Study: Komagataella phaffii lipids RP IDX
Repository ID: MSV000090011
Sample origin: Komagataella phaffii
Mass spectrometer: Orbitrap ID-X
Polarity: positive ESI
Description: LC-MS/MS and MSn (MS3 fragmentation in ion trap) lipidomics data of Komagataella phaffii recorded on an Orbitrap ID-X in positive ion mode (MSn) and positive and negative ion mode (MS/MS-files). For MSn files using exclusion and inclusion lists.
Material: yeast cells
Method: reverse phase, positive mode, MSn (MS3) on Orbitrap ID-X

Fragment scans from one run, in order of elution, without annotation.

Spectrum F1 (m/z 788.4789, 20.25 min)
strong (>30%): 771.5460
medium (5-30%): 517.0450 583.9000 584.8560 651.8080 652.8021 719.7800 720.5440 743.3470 772.1260

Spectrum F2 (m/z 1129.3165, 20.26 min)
strong (>30%): 341.0040 355.1260 356.0641 429.1190 430.0310 431.1610
medium (5-30%): 326.8460 342.8841 356.9240 503.0591

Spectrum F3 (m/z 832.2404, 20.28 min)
strong (>30%): 355.0551
medium (5-30%): 250.8460 266.9501 281.0290 327.0930 341.0390 415.0811 429.0471 503.0370 815.5670

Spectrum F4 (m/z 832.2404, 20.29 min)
strong (>30%): 299.0615 355.0696
medium (5-30%): 167.0551 239.0945 314.8459 359.0276 415.0367 684.0398 761.3798 793.1018

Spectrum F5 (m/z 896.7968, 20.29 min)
strong (>30%): 556.8930 624.7321 692.8640 760.7510
medium (5-30%): 420.7851 430.7980 760.4250 828.8721 829.3480 878.9190

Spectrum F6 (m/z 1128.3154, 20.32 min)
strong (>30%): 167.0551 221.0842 225.0427 239.0945 299.0615 355.0699 356.0712 359.0283 360.0296 429.0899

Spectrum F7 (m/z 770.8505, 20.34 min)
strong (>30%): 430.9211 498.8860 566.8701 634.8911 702.8231
medium (5-30%): 226.9301 362.8790 635.8840 753.7321
weak (<5%): 498.4830

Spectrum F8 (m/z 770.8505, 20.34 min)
strong (>30%): 226.9514
medium (5-30%): 158.9639 294.9385 362.9266 430.9148
weak (<5%): 374.0452 376.2454 470.6911 510.4320 554.7762

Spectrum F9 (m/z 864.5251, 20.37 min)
strong (>30%): 743.4670 847.5250
medium (5-30%): 329.1690 430.9820 477.1891 639.4500 699.4901 829.5770 846.9091 847.9060

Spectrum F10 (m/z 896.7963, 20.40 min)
strong (>30%): 624.8290 692.8201 760.8801
medium (5-30%): 430.9280 488.9701 499.1510 556.8181 770.9390 828.5681 828.9460

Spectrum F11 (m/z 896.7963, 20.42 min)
strong (>30%): 180.8280 226.9515 248.0673 352.8997 420.8849
medium (5-30%): 115.0133 142.0789 150.1228 256.7726 262.9914

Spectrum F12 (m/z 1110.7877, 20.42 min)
strong (>30%): 634.8250 702.8571 770.7360 838.8240 906.8590 974.7200
medium (5-30%): 430.9500 771.1841 872.7400 975.1680

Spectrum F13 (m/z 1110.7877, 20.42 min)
strong (>30%): 226.9510 323.0594 362.9254 430.9130 498.9003 607.0901 652.9176
medium (5-30%): 262.7251 572.9309 652.9798

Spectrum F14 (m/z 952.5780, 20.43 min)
strong (>30%): 329.0710 477.3661 816.7250 831.4601 917.5950 935.4620
medium (5-30%): 784.8060 866.4260 929.6280 935.8431

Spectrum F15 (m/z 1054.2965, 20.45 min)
strong (>30%): 239.0946 299.0613 355.0695 359.0280
medium (5-30%): 167.0552 221.0839 225.0424 281.0507 415.0365 429.0883

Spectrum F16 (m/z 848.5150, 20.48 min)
strong (>30%): 831.4850
medium (5-30%): 373.0270 373.3921 727.5420
weak (<5%): 269.1000 441.1110 593.3660 699.4900 813.4590 832.3730

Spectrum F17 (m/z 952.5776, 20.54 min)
strong (>30%): 329.0831 831.5430 935.4030 935.7740
medium (5-30%): 727.3470 816.7540 884.2411 906.9371 917.5790 936.7651

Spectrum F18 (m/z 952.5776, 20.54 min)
strong (>30%): 105.0696 117.1201 136.8381 240.2691 329.1892 393.8561 428.2474 444.1437 495.1179 504.0468

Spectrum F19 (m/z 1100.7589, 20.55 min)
strong (>30%): 624.8210 692.7781 760.8080 828.8840 896.9060 964.7291 1032.6980
medium (5-30%): 421.0781 556.7760 1083.2981

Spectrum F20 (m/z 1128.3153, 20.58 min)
strong (>30%): 221.0839 225.0426 239.0946 299.0617 355.0698 356.0704 359.0285 360.0289 429.0890
medium (5-30%): 167.0552

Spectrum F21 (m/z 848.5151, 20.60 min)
strong (>30%): 727.4440 831.6100
medium (5-30%): 373.1611 417.1070 832.5931
weak (<5%): 311.2320 313.1990 787.4900 802.0081 830.6970

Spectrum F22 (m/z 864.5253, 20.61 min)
strong (>30%): 743.4871 847.6080
medium (5-30%): 329.1750 373.0870 477.3320 557.8930 639.3541 728.2460 829.6160 830.7320

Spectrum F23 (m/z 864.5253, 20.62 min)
strong (>30%): 101.0551 105.0695 133.0857 170.8547 219.9998 299.7514 559.0186

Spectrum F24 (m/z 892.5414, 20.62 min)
strong (>30%): 875.5900
medium (5-30%): 373.1781 441.1400 621.2580 831.5210 836.6690 857.4050 869.2260 874.7380 876.8121

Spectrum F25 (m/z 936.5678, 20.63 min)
strong (>30%): 373.1230 735.8560 919.5040 919.8900
medium (5-30%): 329.1481 637.3130 732.9380 815.5941 891.5240 914.9820

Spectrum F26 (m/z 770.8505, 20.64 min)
strong (>30%): 430.9250 498.8701 566.9470 634.8771 702.8101
medium (5-30%): 362.8580 703.3870
weak (<5%): 226.8941 498.4160 635.6591

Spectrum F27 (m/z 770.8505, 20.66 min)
strong (>30%): 226.9513
medium (5-30%): 158.9637 294.9384 362.9263 430.9149
weak (<5%): 161.8632 174.1265 254.9625 489.8949 498.8995

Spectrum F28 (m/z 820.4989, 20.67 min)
strong (>30%): 699.4400 803.5670
medium (5-30%): 373.1811 595.4360 616.8230 635.5440 684.8500 722.8860 752.8290 785.4841

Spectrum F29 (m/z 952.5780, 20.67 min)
strong (>30%): 727.4510 831.4711 935.5490
medium (5-30%): 329.2780 447.8070 477.2380 507.3570 637.3510 875.6190 884.6430

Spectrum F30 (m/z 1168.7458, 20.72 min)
strong (>30%): 692.7760 760.7810 828.7620 896.7460 964.7081 1032.7991
medium (5-30%): 624.8120 897.1540 998.2831 1100.7390

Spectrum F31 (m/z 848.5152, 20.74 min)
strong (>30%): 89.0596 105.0696 133.0856 225.1270 269.1544 373.2144 394.1327 462.9554 524.8229 682.2553

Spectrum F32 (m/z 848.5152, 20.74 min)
strong (>30%): 831.5250
medium (5-30%): 373.1690 699.4431 727.4300 787.4161 813.6300
weak (<5%): 295.2000 309.1391 551.4081 832.3210

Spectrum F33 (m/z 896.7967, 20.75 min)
strong (>30%): 624.8431 692.8600 760.8010 828.7680
medium (5-30%): 352.8981 420.8550 488.9301 556.7531 761.2241 879.6761

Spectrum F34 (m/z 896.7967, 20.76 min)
strong (>30%): 216.9231 226.9508 352.8973 366.2010 405.9650 418.8994 420.8832 503.0349 573.2459 777.4698

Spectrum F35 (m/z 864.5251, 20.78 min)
strong (>30%): 743.4910 847.4900
medium (5-30%): 329.3741 477.3530 639.2940 699.4531 728.7711 811.6071 829.4750 843.7200

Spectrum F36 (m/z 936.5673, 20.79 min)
strong (>30%): 800.8130 919.7130
medium (5-30%): 698.2430 742.7200 815.6271 868.9380 890.7970 901.7441 918.9100 920.3190

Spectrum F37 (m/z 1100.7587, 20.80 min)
strong (>30%): 692.8040 760.8420 828.8121 896.7211 964.6500
medium (5-30%): 420.9090 556.8130 625.1280 827.9321 1032.8311

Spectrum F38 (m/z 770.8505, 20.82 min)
strong (>30%): 430.8800 498.8571 566.8660 634.9041 702.8630
medium (5-30%): 226.9380 362.9120 635.7980
weak (<5%): 703.6650 753.5310

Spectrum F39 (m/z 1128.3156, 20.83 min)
strong (>30%): 221.0840 225.0429 239.0948 299.0616 355.0698 356.0703 359.0285 429.0888
medium (5-30%): 167.0552 360.0289

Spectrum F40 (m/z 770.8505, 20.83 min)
strong (>30%): 226.9514 362.9266
medium (5-30%): 158.9635 294.9385 430.9144
weak (<5%): 229.0522 257.2371 280.3294 314.3426 346.2406

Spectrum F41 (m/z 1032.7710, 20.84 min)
strong (>30%): 692.7250 760.8140 828.7700 896.8340
medium (5-30%): 488.6590 556.7460 624.8010 770.8420 964.6830 994.2050

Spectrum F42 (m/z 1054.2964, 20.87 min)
strong (>30%): 239.0947 299.0616 355.0699 359.0285
medium (5-30%): 167.0552 221.0840 225.0427 281.0507 415.0362 429.0889

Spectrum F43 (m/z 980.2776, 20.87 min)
strong (>30%): 225.0422 239.0946 299.0613 355.0695 359.0285 415.0365 429.0876
medium (5-30%): 149.0449 167.0555 221.0841

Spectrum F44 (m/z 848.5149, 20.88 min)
strong (>30%): 831.5350
medium (5-30%): 251.0401 313.2931 373.0950 373.4510 507.2480 611.5530 639.3330 711.7191 727.5050

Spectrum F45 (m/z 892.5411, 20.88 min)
strong (>30%): 875.5570
medium (5-30%): 373.3480 417.3990 463.2061 620.8871 756.7250 771.5820 824.0560 832.6500
weak (<5%): 853.4510

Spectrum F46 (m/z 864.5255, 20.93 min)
strong (>30%): 743.4910 847.5910
medium (5-30%): 329.1901 477.3470 637.4290 639.5380 699.4340 744.4770 829.3870 829.7080

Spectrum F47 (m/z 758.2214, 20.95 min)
strong (>30%): 299.0614 359.0280
medium (5-30%): 184.0735 225.0420 226.9508 239.0941 281.0496 415.0363 429.0889 503.1056

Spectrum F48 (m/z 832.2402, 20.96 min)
strong (>30%): 355.0941
medium (5-30%): 266.9431 281.0280 340.9670 428.9630 429.2881 503.1120 815.6270
weak (<5%): 249.0101 250.8881

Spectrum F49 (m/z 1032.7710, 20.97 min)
strong (>30%): 624.8270 692.7920 760.7341 828.6951 896.8230
medium (5-30%): 556.8060 761.8370 922.0900 965.0400 988.7050

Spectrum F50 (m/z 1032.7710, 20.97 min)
strong (>30%): 156.9284 158.8140 160.8061 172.1287 226.9516 260.0669 352.8968 362.9252 420.8843 600.2544

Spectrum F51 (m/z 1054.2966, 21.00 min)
strong (>30%): 225.0427 239.0945 299.0613 355.0697 356.0703 359.0284 415.0365
medium (5-30%): 167.0550 221.0845 360.0278

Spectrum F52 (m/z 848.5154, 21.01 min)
strong (>30%): 831.5870
medium (5-30%): 355.0560 373.2150 595.2710 711.8230 718.5790 727.4560 813.2700 830.2350 832.0651

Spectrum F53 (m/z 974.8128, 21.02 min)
strong (>30%): 566.9291 634.8231 702.8621 770.8530 838.9010 906.7921
medium (5-30%): 362.7670 430.8510 498.8571 703.8690

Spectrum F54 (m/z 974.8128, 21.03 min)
strong (>30%): 226.9511 362.9260 430.9132
medium (5-30%): 294.9378 313.9236 315.3558 551.4243 561.4877 695.1164 859.2603

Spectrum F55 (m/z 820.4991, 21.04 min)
strong (>30%): 699.4520 803.4440
medium (5-30%): 329.0980 373.1680 653.3251 681.4410 684.8700 752.7310 785.4720 804.5760

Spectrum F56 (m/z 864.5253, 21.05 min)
strong (>30%): 743.4700 847.4921
medium (5-30%): 329.2191 477.3140 595.7131 639.4451 728.7941 803.2310 829.4870 847.8951

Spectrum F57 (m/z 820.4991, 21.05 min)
strong (>30%): 89.0594 105.0696 131.0700 133.0856 152.8188 158.1532 223.2112 389.2188 535.0107 549.3162

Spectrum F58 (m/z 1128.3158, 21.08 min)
strong (>30%): 221.0843 225.0426 239.0947 299.0616 355.0700 359.0284 415.0366 429.0889
medium (5-30%): 149.0447 167.0552

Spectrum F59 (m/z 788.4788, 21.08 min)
strong (>30%): 771.5990
medium (5-30%): 447.7761 515.9160 516.8080 583.7910 651.8640 652.7051 719.5500 720.0020 720.7941

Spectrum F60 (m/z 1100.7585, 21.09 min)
strong (>30%): 122.1163 165.9316 226.9513 420.8865 566.7635 894.8083 990.0674

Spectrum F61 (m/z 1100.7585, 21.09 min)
strong (>30%): 692.8030 760.8380 828.7571 896.7961 897.1820 964.7730 1032.7760
medium (5-30%): 566.7701 624.7261 702.7801

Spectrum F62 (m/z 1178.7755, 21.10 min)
strong (>30%): 702.7900 770.8400 838.8060 906.8290 974.7930 1042.7660
medium (5-30%): 362.9200 566.8330 634.7740 1110.7690

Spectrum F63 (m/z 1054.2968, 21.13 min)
strong (>30%): 167.0553 221.0840 225.0426 239.0947 299.0616 355.0697 356.0701 359.0285
medium (5-30%): 300.0620 429.0895

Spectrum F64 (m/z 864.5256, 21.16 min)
strong (>30%): 743.4340 847.5850
medium (5-30%): 329.0610 373.2860 477.2930 634.9170 639.3710 817.8650 829.5940 834.0780

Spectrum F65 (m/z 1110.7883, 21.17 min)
strong (>30%): 634.7520 702.8240 770.8781 838.8360 906.7620 974.8350
medium (5-30%): 566.7861 906.1061 1042.7910 1087.5610

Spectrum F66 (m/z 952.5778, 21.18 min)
strong (>30%): 831.5420 935.4540
medium (5-30%): 697.3680 817.5081 829.8871 832.4141 884.1200 913.8851 917.5340 935.8171

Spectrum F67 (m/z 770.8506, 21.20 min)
strong (>30%): 430.9141 498.8311 566.9451 634.8391 702.8570
medium (5-30%): 226.9250 362.8510
weak (<5%): 499.4630 567.6281 634.1440

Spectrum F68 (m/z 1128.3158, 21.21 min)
strong (>30%): 225.0424 239.0944 299.0613 355.0694 356.0703 359.0282 360.0277
medium (5-30%): 167.0549 221.0838 429.0882

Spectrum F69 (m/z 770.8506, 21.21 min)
strong (>30%): 226.9513
medium (5-30%): 158.9635 294.9384 362.9264 430.9131
weak (<5%): 218.8200 229.2341 353.1381 364.8123 429.2373

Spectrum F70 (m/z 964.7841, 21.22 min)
strong (>30%): 692.8251 760.8920 828.6770 828.9941
medium (5-30%): 488.8940 556.7550 624.8541 879.7220 896.9330 947.8880

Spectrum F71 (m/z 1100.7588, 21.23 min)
strong (>30%): 624.8091 692.7940 760.7640 828.7830 896.8580 964.8071
medium (5-30%): 634.8650 785.4471 1032.8781 1058.1331

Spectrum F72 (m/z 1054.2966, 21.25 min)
strong (>30%): 225.0427 239.0945 299.0613 355.0698 359.0282
medium (5-30%): 149.0446 167.0551 221.0840 415.0369 429.0884

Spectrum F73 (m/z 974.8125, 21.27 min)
strong (>30%): 566.7960 634.8441 702.8460 770.8431 838.9000 906.8840
medium (5-30%): 363.0110 430.9650 498.8230 635.1661

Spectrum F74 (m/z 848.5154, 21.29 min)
strong (>30%): 89.0596 105.0698 129.1055 133.0855 137.9009 325.0718 334.3059 421.4617 603.4587 653.8583

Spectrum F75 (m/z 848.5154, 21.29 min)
strong (>30%): 727.4611 831.5850
medium (5-30%): 373.1160 399.2550 623.5230 830.7610
weak (<5%): 353.1370 644.6201 725.4670 750.1890

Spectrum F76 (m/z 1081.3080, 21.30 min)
strong (>30%): 705.5820 827.2191 904.8810 911.5340 946.7370 953.0281 1014.6030 1036.7050
medium (5-30%): 1065.2220 1066.6440

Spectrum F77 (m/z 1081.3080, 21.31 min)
strong (>30%): 188.9554 214.0109 295.7767 375.0608 490.3852 556.2459 833.2947 906.1671 968.4536 991.5672

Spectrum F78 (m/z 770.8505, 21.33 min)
strong (>30%): 430.8810 498.9200 566.8980 634.9921 702.8801
medium (5-30%): 226.8550 362.9740
weak (<5%): 430.4281 567.6191 753.5740

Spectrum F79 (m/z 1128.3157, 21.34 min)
strong (>30%): 225.0425 239.0944 299.0614 355.0696 356.0699 359.0282 360.0287 429.0873
medium (5-30%): 149.0446 300.0621

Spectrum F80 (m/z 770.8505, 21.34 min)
strong (>30%): 226.9514
medium (5-30%): 158.9640 294.9395 362.9265 430.9138
weak (<5%): 213.1152 261.8214 422.9820 594.1972 718.7991

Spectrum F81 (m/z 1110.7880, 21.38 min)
strong (>30%): 634.7770 702.7860 770.8301 838.8060 906.8870 974.7850
medium (5-30%): 430.8780 907.2990 1008.7910 1042.8270

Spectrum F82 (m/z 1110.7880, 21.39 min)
strong (>30%): 226.9511 294.9388 343.9311 362.9269 430.9137 1010.6617
medium (5-30%): 178.9597 198.7670 591.2383 954.3417

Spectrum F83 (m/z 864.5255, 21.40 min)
strong (>30%): 743.4650 847.5390
medium (5-30%): 295.3570 329.2041 373.1040 477.2920 611.6900 829.5800 832.3790 846.6850

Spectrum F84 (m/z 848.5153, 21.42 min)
strong (>30%): 89.0595 105.0696 133.0858 171.9328 173.8291 177.1124 225.1264 273.8500 288.3012 347.9279

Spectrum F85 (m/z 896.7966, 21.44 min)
strong (>30%): 624.8850 692.8900 760.8931 828.7900
medium (5-30%): 420.9220 488.8330 556.8990 761.5870 873.3961 879.6810

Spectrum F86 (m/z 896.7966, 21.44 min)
strong (>30%): 216.9223 226.9510 349.0824 352.8977 362.9243 420.8840
medium (5-30%): 135.0626 268.8268 331.2436 384.7921

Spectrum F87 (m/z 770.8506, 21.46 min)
strong (>30%): 430.8651 498.8980 566.8220 634.8800 702.8260
medium (5-30%): 226.9171 362.9680
weak (<5%): 498.1551 703.4691 753.5430

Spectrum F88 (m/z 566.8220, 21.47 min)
strong (>30%): 158.8800 226.9530
medium (5-30%): 227.3570
weak (<5%): 91.0100

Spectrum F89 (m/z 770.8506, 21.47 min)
strong (>30%): 226.9514
medium (5-30%): 158.9638 294.9383 362.9266 430.9146
weak (<5%): 146.0095 201.0996 226.2887 299.8633 538.5245

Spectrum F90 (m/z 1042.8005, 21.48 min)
strong (>30%): 634.9220 702.8600 770.8531 838.8570 906.7631
medium (5-30%): 430.8411 498.8190 566.8071 940.6150 974.8990

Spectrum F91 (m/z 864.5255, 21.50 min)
strong (>30%): 743.4860 847.5291
medium (5-30%): 329.2720 430.6930 477.2580 566.8970 639.4640 652.7650 806.9570 829.5551

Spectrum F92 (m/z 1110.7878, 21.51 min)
strong (>30%): 702.8760 770.8830 838.7590 906.8350 974.8060
medium (5-30%): 566.7570 634.8030 940.7740 1042.8260 1074.0580

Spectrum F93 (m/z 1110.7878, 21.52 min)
strong (>30%): 226.9513 362.9263 430.9140 1077.2872
medium (5-30%): 219.0144 225.2041 435.2926 458.1325 684.0176 809.7972

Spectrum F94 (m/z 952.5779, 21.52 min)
strong (>30%): 917.6580 935.4780
medium (5-30%): 329.1500 477.3410 489.0871 680.7710 816.1920 831.2610 831.6380 929.7800

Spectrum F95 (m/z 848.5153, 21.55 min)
strong (>30%): 831.5731
medium (5-30%): 373.2130 637.5970 727.4890 775.5170 787.3431 813.4540 830.7731 831.9710 832.8060

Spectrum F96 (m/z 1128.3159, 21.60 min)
strong (>30%): 221.0841 225.0428 239.0946 299.0618 355.0696 356.0707 359.0283
medium (5-30%): 360.0297 415.0370 429.0880

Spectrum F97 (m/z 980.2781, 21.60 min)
strong (>30%): 239.0944 299.0613 355.0696 359.0281 415.0351 429.0880
medium (5-30%): 167.0551 221.0838 225.0424 285.0098

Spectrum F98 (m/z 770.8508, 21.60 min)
strong (>30%): 430.8391 498.8340 566.8610 634.8931 702.8710
medium (5-30%): 226.9080 362.9950
weak (<5%): 499.1801 701.8351 702.2980

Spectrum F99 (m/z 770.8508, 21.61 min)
strong (>30%): 226.9513
medium (5-30%): 158.9640 294.9387 362.9265 430.9142
weak (<5%): 136.0879 211.8470

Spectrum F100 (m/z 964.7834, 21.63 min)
strong (>30%): 624.7841 692.8610 760.8410 828.8250 896.7050
medium (5-30%): 556.7501 625.2471 761.9520 941.9321 947.4680

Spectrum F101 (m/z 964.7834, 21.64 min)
strong (>30%): 227.1133 271.9002 341.8996 352.8986 420.8836 430.9149 562.7466 594.2939 719.9249 932.6813

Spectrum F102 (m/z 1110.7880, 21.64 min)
strong (>30%): 702.8660 770.8121 838.8911 906.8071 974.7941
medium (5-30%): 430.8990 498.9920 566.7510 634.8830 1042.8151

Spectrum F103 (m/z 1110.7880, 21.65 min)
strong (>30%): 226.9514 362.9264 430.9127
medium (5-30%): 299.7261 361.0623 583.2762 593.0980 747.6492 956.7009 992.7654

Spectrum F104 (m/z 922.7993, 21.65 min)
strong (>30%): 446.8890 582.8140 650.8400 718.8870 786.8190 791.0140 905.5121
medium (5-30%): 514.8930 702.8140 854.7531

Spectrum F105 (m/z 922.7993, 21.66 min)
strong (>30%): 158.9645 238.7561 242.9253 264.1906 378.9006 454.5157 510.9438 529.4464 608.6458 842.5269

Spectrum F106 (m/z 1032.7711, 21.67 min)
strong (>30%): 692.8120 760.8220 828.8800 896.7430
medium (5-30%): 420.8710 556.8091 624.8740 760.4731 828.2090 964.6990

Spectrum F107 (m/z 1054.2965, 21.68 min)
strong (>30%): 225.0425 239.0947 299.0615 355.0698 356.0704 359.0284 415.0364
medium (5-30%): 221.0839 360.0300 429.0879

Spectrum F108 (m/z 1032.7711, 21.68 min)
strong (>30%): 216.9230 226.9515 352.8975 362.9251 420.8863 645.8557 682.6928 771.4101 859.5468 877.8665

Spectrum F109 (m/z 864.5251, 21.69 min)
strong (>30%): 743.4871 829.4420 847.5120
medium (5-30%): 329.2420 373.1710 477.2800 639.3260 818.8730 841.2300 846.6260

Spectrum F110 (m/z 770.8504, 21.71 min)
strong (>30%): 430.9101 498.8940 566.8981 634.9180 702.8320
medium (5-30%): 227.0260 362.9400
weak (<5%): 566.4680 634.2300 703.8370

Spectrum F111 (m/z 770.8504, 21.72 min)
strong (>30%): 226.9511 362.9256
medium (5-30%): 158.9639 294.9385 430.9132
weak (<5%): 90.9765 116.9131 200.7965 417.4902 441.2078

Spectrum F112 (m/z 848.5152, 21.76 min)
strong (>30%): 727.4440 831.5601
medium (5-30%): 251.1521 295.1170 357.0830 373.2520 743.3290 787.6921 830.8580 832.6210

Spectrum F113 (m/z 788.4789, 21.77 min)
strong (>30%): 771.4561
medium (5-30%): 429.9530 447.8461 448.8070 651.9700 652.9770 720.6331 743.4011 770.8980 772.2021

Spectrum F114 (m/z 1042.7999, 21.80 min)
strong (>30%): 702.8450 770.8201 838.8970 906.8320
medium (5-30%): 430.8780 566.6970 567.0261 634.8461 908.5160 974.8860

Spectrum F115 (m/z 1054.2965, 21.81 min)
strong (>30%): 239.0948 299.0615 355.0698 359.0282 429.0886
medium (5-30%): 167.0551 221.0840 225.0426 281.0508 415.0367

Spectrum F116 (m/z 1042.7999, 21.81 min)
strong (>30%): 226.9511 362.9262 430.9135
medium (5-30%): 140.9862 176.0154 197.0550 228.2480 429.7626 496.1770 805.4235

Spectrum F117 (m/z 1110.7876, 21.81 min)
strong (>30%): 702.9400 770.8210 838.8200 906.8561 974.8220
medium (5-30%): 498.8061 566.8331 634.9140 974.2210 1042.7760

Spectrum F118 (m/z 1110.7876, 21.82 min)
strong (>30%): 226.9514 362.9259 430.9129
medium (5-30%): 223.0999 294.9380 313.7002 413.6674 481.6779 545.4988 877.8660
